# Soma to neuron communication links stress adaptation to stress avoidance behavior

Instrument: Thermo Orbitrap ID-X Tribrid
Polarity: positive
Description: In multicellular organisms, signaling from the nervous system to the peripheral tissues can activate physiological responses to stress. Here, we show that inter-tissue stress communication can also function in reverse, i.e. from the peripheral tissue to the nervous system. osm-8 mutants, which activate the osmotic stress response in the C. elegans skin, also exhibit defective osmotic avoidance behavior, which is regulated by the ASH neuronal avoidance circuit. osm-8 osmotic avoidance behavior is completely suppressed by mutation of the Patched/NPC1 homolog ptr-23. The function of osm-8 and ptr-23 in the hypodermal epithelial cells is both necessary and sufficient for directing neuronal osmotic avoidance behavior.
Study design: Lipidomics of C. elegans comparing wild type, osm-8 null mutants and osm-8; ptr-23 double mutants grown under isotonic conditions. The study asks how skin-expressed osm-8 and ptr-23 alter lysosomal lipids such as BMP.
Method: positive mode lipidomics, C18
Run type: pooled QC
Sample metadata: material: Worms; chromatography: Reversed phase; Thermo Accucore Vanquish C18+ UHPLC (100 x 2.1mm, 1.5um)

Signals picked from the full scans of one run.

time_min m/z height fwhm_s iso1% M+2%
3.34 624.387 5.6e5 11 33 -
3.34 708.444 4.1e5 11 38 -
3.34 648.387 4.1e5 15 57 -
3.34 468.389 3.1e5 14 - -
3.36 350.326 3.0e5 21 - -
3.36 286.274 1.7e5 9 - -
3.36 770.460 1.5e5 32 - -
3.39 508.339 3.0e5 9 - -
3.39 424.363 2.9e5 12 - -
3.39 377.326 2.8e5 24 - -
3.39 378.358 1.9e5 14 - -
3.39 452.373 1.6e5 20 - -
3.41 688.418 3.3e5 14 42 -
3.41 393.336 3.1e5 23 - -
3.41 642.374 2.4e5 12 - -
3.44 702.434 6.1e5 11 38 -
3.44 658.408 5.8e5 20 36 -
3.44 486.346 3.8e5 5 - -
3.44 289.274 3.8e5 17 - -
3.44 502.290 3.7e5 6 - -
3.44 900.523 3.2e5 59 - -
3.44 379.216 2.5e5 313 - -
3.44 714.434 2.0e5 18 55 -
3.44 323.294 1.8e5 52 - -
3.44 299.149 1.8e5 75 - -
3.44 550.322 1.5e5 29 - -
3.44 363.310 1.5e5 12 - -
3.46 439.303 1.6e6 11 31 -
3.46 357.300 1.4e6 9 25 -
3.46 462.379 1.0e6 11 - -
3.46 434.347 6.9e5 9 - -
3.46 333.300 5.6e5 20 23 -
3.46 678.433 3.9e5 6 - -
3.46 367.284 2.7e5 11 - -
3.46 265.253 2.7e5 6 - -
3.46 310.274 2.6e5 6 - -
3.46 718.466 1.8e5 11 - -
3.46 460.363 1.6e5 11 - -
3.46 816.481 1.5e5 14 - -
3.49 617.356 1.5e6 8 34 27
3.49 506.323 1.0e6 6 - -
3.49 324.290 4.1e5 8 - -
3.49 710.439 3.3e5 15 - -
3.49 425.775 2.4e5 11 - -
3.49 636.387 2.3e5 17 - -
3.49 739.971 2.1e5 18 90 -
3.49 848.508 2.0e5 21 57 -
3.49 410.363 1.8e5 15 - -
3.49 702.536 1.8e5 37 - -
3.49 416.373 1.8e5 6 - -
3.49 563.348 1.7e5 8 - -
3.51 548.371 1.3e6 6 30 -
3.51 716.449 6.9e5 9 41 -
3.51 655.398 5.3e5 6 63 -
3.51 319.284 2.6e5 9 - -
3.51 934.528 2.6e5 24 55 -
3.51 532.338 2.5e5 9 - -
3.51 662.908 2.3e5 12 - -
3.51 918.533 2.2e5 38 55 -
3.51 924.521 2.2e5 29 - -
3.51 908.528 1.8e5 75 68 -
3.51 531.995 1.7e5 14 - -
3.51 882.062 1.7e5 15 74 -
3.54 672.423 1.6e6 18 37 -
3.54 589.327 1.1e6 9 38 -
3.54 618.378 7.0e5 9 38 -
3.54 439.389 5.2e5 6 - -
3.54 415.320 3.3e5 6 - -
3.54 746.979 3.0e5 15 98 -
3.54 926.538 2.1e5 37 - -
3.54 398.363 1.7e5 29 - -
3.54 882.513 1.4e5 82 - -
3.56 892.532 6.2e5 44 52 -
3.56 352.321 6.1e5 9 - -
3.56 796.987 6.1e5 12 72 -
3.56 337.274 4.1e5 20 - -
3.56 658.510 3.0e5 18 - -
3.56 842.517 2.8e5 38 - -
3.56 708.444 2.6e5 6 - -
3.56 722.459 2.4e5 11 - -
3.56 335.294 2.2e5 21 - -
3.56 275.258 2.1e5 9 - -
3.56 397.331 1.5e5 82 - -
3.59 662.403 1.6e6 11 39 -
3.59 648.424 1.5e6 12 41 -
3.59 646.408 1.5e6 14 40 -
3.59 650.403 9.6e5 8 33 -
3.59 664.419 7.5e5 9 39 -
3.59 608.392 6.9e5 12 34 -
3.59 712.414 5.4e5 14 71 -
3.59 894.548 5.0e5 40 53 -
3.59 884.528 4.8e5 35 47 -
3.59 614.484 4.3e5 17 27 -
3.59 888.524 2.7e5 43 62 -
3.59 786.470 2.5e5 8 - -
3.59 872.529 2.5e5 37 59 -
3.59 666.434 2.5e5 8 - -
3.59 1423.821 2.5e5 8 - -
3.59 446.347 2.4e5 14 - -
3.59 411.310 2.3e5 8 - -
3.59 407.352 2.1e5 18 - -
3.59 860.527 2.0e5 20 - -
3.59 824.507 1.8e5 41 - -
3.59 901.526 1.7e5 30 - -
3.59 774.491 1.4e5 14 - -
3.61 748.475 3.4e5 14 - -
3.61 746.460 2.3e5 14 - -
3.61 528.462 2.2e5 6 - -
3.61 846.513 2.2e5 20 - -
3.61 810.492 1.9e5 29 - -
3.61 832.054 1.7e5 18 - -
3.64 447.310 1.0e6 8 25 -
3.64 570.457 4.8e5 20 - -
3.64 604.361 4.5e5 12 37 -
3.64 337.310 2.1e5 21 - -
3.64 948.544 2.0e5 26 - -
3.64 465.061 1.9e5 6 - -
3.64 836.507 1.5e5 11 - -
3.64 466.426 1.5e5 8 - -
3.66 690.434 1.3e6 9 38 -
3.66 483.647 1.3e6 14 89 -
3.66 540.029 1.2e6 12 117 -
3.66 563.364 8.9e5 5 - -
3.66 874.522 7.7e5 23 - -
3.66 844.540 7.6e5 8 123 -
3.66 526.431 6.6e5 14 29 -
3.66 866.517 4.7e5 38 - -
3.66 619.746 4.5e5 9 112 -
3.66 674.439 4.3e5 26 43 -
3.66 929.115 3.9e5 8 85 -
3.66 312.362 3.2e5 8 - -
3.66 724.455 3.1e5 12 - -
3.66 932.549 2.5e5 17 - -
3.66 872.506 2.5e5 46 - -
3.66 620.356 1.6e5 6 - -
3.66 379.321 1.6e5 119 - -
3.69 726.471 6.5e5 15 - -
3.69 812.507 4.5e5 26 39 -
3.69 288.253 3.5e5 192 - -
3.69 636.425 2.4e5 14 63 -
3.69 854.518 2.1e5 32 - -
3.69 630.376 1.7e5 15 - -
3.69 566.345 1.7e5 11 - -
3.69 928.554 1.5e5 24 - -
3.72 868.533 8.7e5 46 56 -
3.72 890.516 8.6e5 27 52 -
3.72 351.289 7.8e5 15 23 -
3.72 902.538 7.7e5 31 54 -
3.72 482.405 6.8e5 17 32 -
3.72 886.544 5.6e5 40 59 -
3.72 312.290 4.3e5 6 - -
3.72 904.554 4.1e5 37 - -
3.72 464.313 4.1e5 6 34 -
3.72 772.476 3.6e5 9 - -
3.72 396.347 3.4e5 15 - -
3.72 381.336 2.7e5 34 - -
3.72 917.558 1.8e5 37 87 -
3.72 736.455 1.7e5 23 - -
3.72 784.476 1.7e5 35 - -
3.72 914.539 1.5e5 20 - -
3.74 381.300 1.6e6 8 26 -
3.74 659.287 1.4e6 9 50 -
3.74 695.358 1.4e6 8 40 -
3.74 251.237 9.1e5 11 22 -
3.74 517.384 6.9e5 8 - -
3.74 850.522 6.9e5 17 43 -
3.74 622.409 6.6e5 6 - -
3.74 710.395 4.7e5 8 - -
3.74 502.373 4.2e5 8 - -
3.74 399.310 3.8e5 8 - -
3.74 875.526 3.7e5 24 - -
3.74 832.534 3.4e5 56 - -
3.74 438.394 2.5e5 14 - -
3.74 706.428 2.4e5 20 - -
3.74 756.481 2.1e5 30 - -
3.74 754.421 2.0e5 8 - -
3.74 708.421 1.6e5 9 - -
3.74 802.486 1.6e5 37 - -
3.74 910.542 1.6e5 41 - -
3.77 736.476 3.7e5 8 - -
3.77 353.305 3.0e5 26 - -
3.77 877.542 2.7e5 34 - -
3.77 831.522 2.4e5 43 - -
3.77 428.337 2.4e5 15 - -
3.77 368.316 2.0e5 15 - -
3.77 890.540 2.0e5 38 - -
3.77 728.450 1.7e5 27 - -
3.77 703.437 1.4e5 6 - -
3.79 1448.925 1.3e6 14 107 46
3.79 558.353 1.1e6 6 - -
3.79 321.242 1.1e6 8 - -
3.79 315.253 8.3e5 8 - -
3.79 283.263 8.1e5 8 - -
3.79 492.368 7.9e5 8 - -
3.79 320.258 6.4e5 8 - -
3.79 638.403 6.0e5 6 - -
3.79 469.292 5.4e5 6 - -
3.79 722.460 4.6e5 6 51 -
3.79 464.337 3.2e5 6 - -
3.79 505.364 2.9e5 6 - -
3.79 867.521 2.7e5 29 - -
3.79 362.987 2.4e5 12 - -
3.79 265.252 2.4e5 6 - -
3.79 426.394 2.1e5 47 - -
3.79 800.486 2.0e5 8 - -
3.79 774.468 1.9e5 14 88 -
3.79 898.544 1.8e5 32 64 -
3.79 874.545 1.7e5 27 71 -
3.79 786.491 1.6e5 21 - -
3.79 827.526 1.6e5 47 - -
3.82 698.439 6.4e5 17 38 -
3.82 427.264 6.1e5 6 61 -
3.82 338.342 5.9e5 9 - -
3.82 818.497 4.9e5 11 48 -
3.82 916.554 3.6e5 38 - -
3.82 356.352 2.9e5 8 - -
3.82 592.360 2.6e5 15 - -
3.82 841.542 2.2e5 41 - -
3.82 656.390 2.1e5 11 - -
3.82 750.470 2.0e5 12 - -
3.82 716.551 1.9e5 9 - -
3.82 905.558 1.7e5 43 - -
3.82 531.274 1.6e5 18 - -
3.84 428.373 1.6e6 8 25 -
3.84 688.455 6.6e5 9 51 -
3.84 415.321 5.5e5 8 - -
3.84 644.392 3.9e5 12 38 -
3.84 692.449 3.3e5 6 - -
3.84 626.053 3.0e5 14 101 -
3.84 828.502 2.3e5 41 - -
3.84 706.466 1.8e5 11 - -
3.84 484.436 1.7e5 62 - -
3.84 592.715 1.6e5 12 135 -
3.84 732.481 1.6e5 6 - -
3.87 712.455 7.0e5 18 - -
3.87 407.256 5.8e5 8 - -
3.87 856.533 5.7e5 55 52 -
3.87 876.539 4.8e5 30 - -
3.87 730.465 4.8e5 8 34 -
3.87 838.523 4.4e5 24 50 -
3.87 704.450 4.3e5 11 48 -
3.87 354.337 3.8e5 11 - -
3.87 938.577 3.7e5 14 119 -
3.87 672.525 2.6e5 20 - -
3.87 594.376 2.3e5 9 - -
3.87 650.439 2.3e5 15 40 -
3.87 896.562 2.3e5 32 - -
3.87 470.324 2.1e5 6 - -
3.87 788.507 2.1e5 23 - -
3.87 900.559 2.0e5 49 59 -
3.87 519.827 1.9e5 6 - -
3.87 800.507 1.9e5 38 - -
3.87 446.348 1.7e5 8 - -
3.87 370.254 1.7e5 6 - -
3.87 882.062 1.7e5 11 - -
3.89 660.423 8.9e5 15 36 -
3.89 454.389 3.6e5 8 - -
3.89 796.987 3.1e5 8 - -
3.89 444.405 2.9e5 11 - -
3.89 299.258 2.8e5 9 - -
3.89 480.308 1.7e5 6 - -
3.89 456.405 1.6e5 79 - -
3.92 1069.682 5.5e5 8 57 -
3.92 535.344 4.1e5 8 68 -
3.92 628.499 3.6e5 11 - -
3.92 888.562 3.3e5 32 102 -
3.92 794.497 2.9e5 24 43 -
3.95 584.473 5.0e5 9 36 -
3.95 854.003 4.9e5 9 78 -
3.95 803.995 3.2e5 12 100 -
3.95 858.550 3.1e5 40 55 -
3.95 714.139 2.4e5 8 - -
3.95 832.512 2.2e5 11 59 -
3.95 782.497 1.8e5 9 - -
3.95 569.671 1.6e5 11 150 -
3.97 676.418 7.5e5 12 38 -
3.97 714.471 5.9e5 15 38 -
3.97 986.131 5.1e5 6 119 -
3.97 828.538 4.7e5 47 53 -
3.97 657.757 3.8e5 6 144 -
3.97 554.176 2.9e5 8 - -
3.97 1071.207 2.4e5 8 - -
3.97 371.101 2.3e5 9 - -
3.97 256.263 2.3e5 81 - -
3.97 536.107 2.2e5 9 - -
3.97 423.383 1.9e5 50 - -
3.97 714.808 1.9e5 11 - -
3.97 790.523 1.5e5 17 - -
4.00 326.305 4.3e5 6 - -
4.00 678.435 3.6e5 11 - -
4.00 632.392 3.4e5 8 - -
4.00 592.397 2.8e5 6 - -
4.00 826.523 2.8e5 47 - -
4.00 512.467 2.6e5 6 - -
4.00 833.537 1.9e5 52 64 -
4.00 427.303 1.8e5 6 - -
4.00 762.490 1.8e5 20 - -
4.00 764.486 1.5e5 6 - -
4.00 818.518 1.4e5 27 - -
4.02 540.447 6.0e5 9 36 -
4.02 508.339 5.2e5 6 - -
4.02 622.408 4.5e5 11 37 -
4.02 713.458 3.4e5 20 - -
4.02 816.502 2.1e5 40 - -
4.02 879.558 1.7e5 50 - -
4.05 550.387 1.4e6 8 28 -
4.05 452.313 6.1e5 6 - -
4.05 353.341 4.7e5 52 - -
4.07 870.549 1.1e6 67 - -
4.07 852.538 1.1e6 32 57 -
4.07 726.470 1.0e6 8 53 -
4.07 331.206 9.7e5 8 - -
4.07 496.421 6.5e5 11 26 -
4.07 476.319 3.6e5 11 - -
4.07 816.539 3.1e5 21 - -
4.07 820.512 2.5e5 24 67 -
4.07 476.068 2.4e5 18 73 -
4.07 347.294 2.0e5 6 - -
4.07 566.344 1.9e5 9 - -
4.10 559.395 1.5e6 8 30 -
4.10 448.363 1.5e6 8 25 -
4.10 453.318 1.5e6 8 15 -
4.10 951.129 1.2e6 17 112 -
4.10 413.326 1.0e6 6 26 -
4.10 588.447 9.6e5 8 26 -
4.10 501.342 9.5e5 8 32 -
4.10 634.422 7.8e5 15 127 -
4.10 431.337 7.3e5 6 - -
4.10 441.321 6.5e5 8 - -
4.10 814.523 5.8e5 35 55 -
4.10 872.563 5.4e5 44 47 -
4.10 535.344 5.0e5 8 60 -
4.10 454.330 4.9e5 5 - -
4.10 1069.682 4.8e5 9 76 50
4.10 830.518 4.7e5 41 - -
4.10 544.384 3.5e5 8 - -
4.10 476.394 3.5e5 8 - -
4.10 384.347 3.3e5 11 - -
4.10 381.300 3.2e5 9 - -
4.10 434.032 2.5e5 15 - -
4.10 440.410 2.5e5 9 - -
4.10 560.415 2.5e5 6 - -
4.10 602.463 2.3e5 8 - -
4.10 770.496 1.9e5 18 - -
4.12 578.039 1.3e6 15 104 -
4.12 580.360 2.3e5 9 - -
4.12 442.389 2.2e5 15 - -
4.12 347.226 1.7e5 21 - -
4.15 700.455 1.2e6 14 43 -
4.15 676.454 8.4e5 14 42 -
4.15 452.394 5.9e5 9 25 -
4.15 1133.721 4.4e5 8 68 -
4.15 728.486 4.0e5 12 62 -
4.15 567.364 3.2e5 6 - -
4.17 840.517 1.4e6 9 49 -
4.17 900.534 1.1e6 6 52 -
4.17 450.771 4.6e5 6 56 -
4.17 508.339 4.1e5 6 - -
4.17 843.536 3.3e5 9 - -
4.17 738.471 2.0e5 11 - -
4.17 817.542 1.7e5 46 - -
4.20 509.344 3.9e5 9 - -
4.20 855.557 3.9e5 59 - -
4.20 860.565 2.7e5 14 64 -
4.20 504.390 2.6e5 9 - -
4.20 880.508 2.2e5 14 71 -
4.20 720.781 2.1e5 14 69 -
4.20 388.342 1.9e5 11 - -
4.20 750.491 1.8e5 6 - -
4.20 716.487 1.6e5 12 - -
4.20 862.506 1.6e5 76 - -
4.22 846.549 4.3e5 21 58 -
4.22 408.368 2.5e5 17 - -
4.22 478.329 2.1e5 9 - -
4.25 878.554 3.0e5 33 - -
4.25 1080.166 2.0e5 12 139 -
4.25 433.781 2.0e5 15 - -
4.25 395.352 2.0e5 14 - -
4.25 778.502 1.8e5 14 - -
4.27 521.657 7.8e5 8 100 -
4.27 840.538 3.8e5 55 - -
4.27 702.470 2.9e5 9 45 -
4.27 758.497 1.9e5 15 - -
4.27 391.495 1.8e5 6 - -
4.30 480.345 1.7e6 6 28 -
4.30 830.554 4.6e5 23 57 -
4.30 606.376 4.1e5 9 37 -
4.30 538.387 4.1e5 8 - -
4.30 842.554 2.7e5 26 52 -
4.30 690.470 2.4e5 14 - -
4.30 938.577 2.4e5 6 80 -
4.30 622.371 1.9e5 8 - -
4.30 720.446 1.9e5 17 - -
4.30 890.516 1.8e5 20 63 -
4.30 804.538 1.7e5 23 50 -
4.30 658.408 1.7e5 18 - -
4.32 834.528 7.3e5 26 50 -
4.32 796.512 5.7e5 24 48 -
4.32 995.593 2.8e5 6 81 -
4.32 752.149 2.6e5 6 212 -
